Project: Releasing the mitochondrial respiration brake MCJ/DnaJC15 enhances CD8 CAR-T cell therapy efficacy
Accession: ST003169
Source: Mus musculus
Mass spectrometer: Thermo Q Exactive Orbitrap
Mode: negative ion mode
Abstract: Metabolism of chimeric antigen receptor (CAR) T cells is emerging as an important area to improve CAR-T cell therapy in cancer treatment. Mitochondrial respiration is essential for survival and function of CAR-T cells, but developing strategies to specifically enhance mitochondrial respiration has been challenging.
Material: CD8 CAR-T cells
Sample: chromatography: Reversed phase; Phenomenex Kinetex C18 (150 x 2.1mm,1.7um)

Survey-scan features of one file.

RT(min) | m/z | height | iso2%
2.35 | 255.124 | 5.3e4 | -
2.36 | 587.339 | 4.2e5 | -
2.36 | 367.358 | 4.1e5 | -
2.36 | 372.294 | 3.9e5 | -
2.36 | 445.239 | 3.4e5 | -
2.36 | 342.173 | 2.8e5 | -
2.36 | 491.360 | 2.7e5 | -
2.36 | 375.278 | 2.4e5 | -
2.36 | 375.281 | 2.1e5 | -
2.36 | 589.336 | 1.7e5 | -
2.36 | 525.201 | 1.4e5 | -
2.36 | 539.326 | 1.2e5 | -
2.36 | 466.310 | 1.1e5 | -
2.36 | 201.958 | 1.1e5 | -
2.36 | 83.025 | 9.9e4 | -
2.36 | 399.275 | 9.5e4 | -
2.36 | 628.542 | 9.0e4 | -
2.36 | 213.186 | 7.7e4 | -
2.36 | 715.464 | 6.8e4 | -
2.36 | 211.098 | 6.4e4 | -
2.36 | 155.071 | 6.2e4 | -
2.36 | 221.118 | 6.0e4 | -
2.36 | 887.553 | 5.5e4 | -
2.36 | 193.123 | 5.1e4 | -
2.36 | 461.312 | 3.4e5 | -
2.36 | 437.267 | 2.3e5 | -
2.36 | 447.297 | 2.1e5 | -
2.36 | 403.138 | 1.1e5 | -
2.36 | 93.824 | 1.1e5 | -
2.36 | 534.354 | 1.1e5 | -
2.36 | 141.019 | 1.1e5 | -
2.36 | 300.263 | 9.3e4 | -
2.36 | 219.088 | 8.3e4 | -
2.36 | 790.503 | 7.4e4 | -
2.37 | 165.041 | 5.4e5 | -
2.37 | 186.158 | 1.8e5 | -
2.37 | 601.523 | 1.7e5 | -
2.37 | 212.999 | 1.0e5 | -
2.37 | 603.448 | 1.0e5 | -
2.37 | 333.220 | 8.7e4 | -
2.37 | 371.244 | 3.9e5 | -
2.37 | 397.254 | 3.8e5 | -
2.37 | 180.034 | 3.0e5 | -
2.37 | 285.244 | 2.5e5 | -
2.37 | 627.539 | 2.2e5 | -
2.37 | 677.449 | 2.0e5 | -
2.37 | 407.221 | 1.8e5 | -
2.37 | 442.266 | 1.4e5 | -
2.37 | 344.170 | 1.3e5 | -
2.37 | 307.200 | 1.1e5 | -
2.37 | 618.485 | 9.1e4 | -
2.37 | 804.575 | 8.3e4 | -
2.37 | 281.139 | 8.0e4 | -
2.37 | 103.004 | 7.4e4 | -
2.37 | 383.257 | 7.3e4 | -
2.37 | 700.529 | 6.3e4 | -
2.37 | 701.539 | 4.5e5 | -
2.37 | 535.403 | 2.6e5 | -
2.37 | 249.078 | 1.4e5 | -
2.37 | 423.074 | 1.0e5 | -
2.37 | 151.040 | 9.4e4 | -
2.37 | 213.015 | 8.9e4 | -
2.37 | 486.273 | 8.4e4 | -
2.37 | 242.176 | 7.6e4 | -
2.37 | 167.037 | 6.7e4 | -
2.37 | 213.113 | 6.3e4 | -
2.37 | 612.385 | 6.0e4 | -
2.38 | 491.191 | 1.5e5 | -
2.38 | 845.635 | 9.6e4 | -
2.38 | 261.985 | 7.5e4 | -
2.38 | 611.329 | 7.3e4 | -
2.38 | 281.212 | 1.3e5 | -
2.38 | 427.190 | 9.1e4 | -
2.38 | 445.335 | 7.4e4 | -
2.38 | 409.218 | 6.1e4 | -
2.39 | 389.341 | 9.4e4 | -
2.39 | 408.269 | 8.0e4 | -
2.39 | 308.198 | 7.9e4 | -
2.39 | 283.068 | 7.6e4 | -
2.39 | 653.358 | 7.1e4 | -
2.39 | 807.501 | 7.1e4 | -
2.39 | 342.178 | 6.2e5 | -
2.39 | 305.176 | 5.1e5 | -
2.39 | 561.438 | 1.8e5 | -
2.39 | 399.252 | 1.4e5 | -
2.39 | 207.106 | 1.1e5 | -
2.39 | 93.824 | 1.1e5 | -
2.39 | 239.093 | 7.9e4 | -
2.39 | 143.108 | 7.6e4 | -
2.39 | 297.135 | 7.1e4 | -
2.39 | 249.153 | 6.8e4 | -
2.39 | 227.093 | 6.7e4 | -
2.39 | 429.244 | 5.7e4 | -
2.39 | 669.299 | 5.5e4 | -
2.40 | 360.239 | 2.3e5 | -
2.40 | 84.951 | 1.7e5 | -
2.40 | 309.174 | 1.6e5 | -
2.40 | 721.508 | 1.6e5 | -
2.40 | 536.406 | 1.2e5 | -
2.40 | 390.329 | 1.2e5 | -
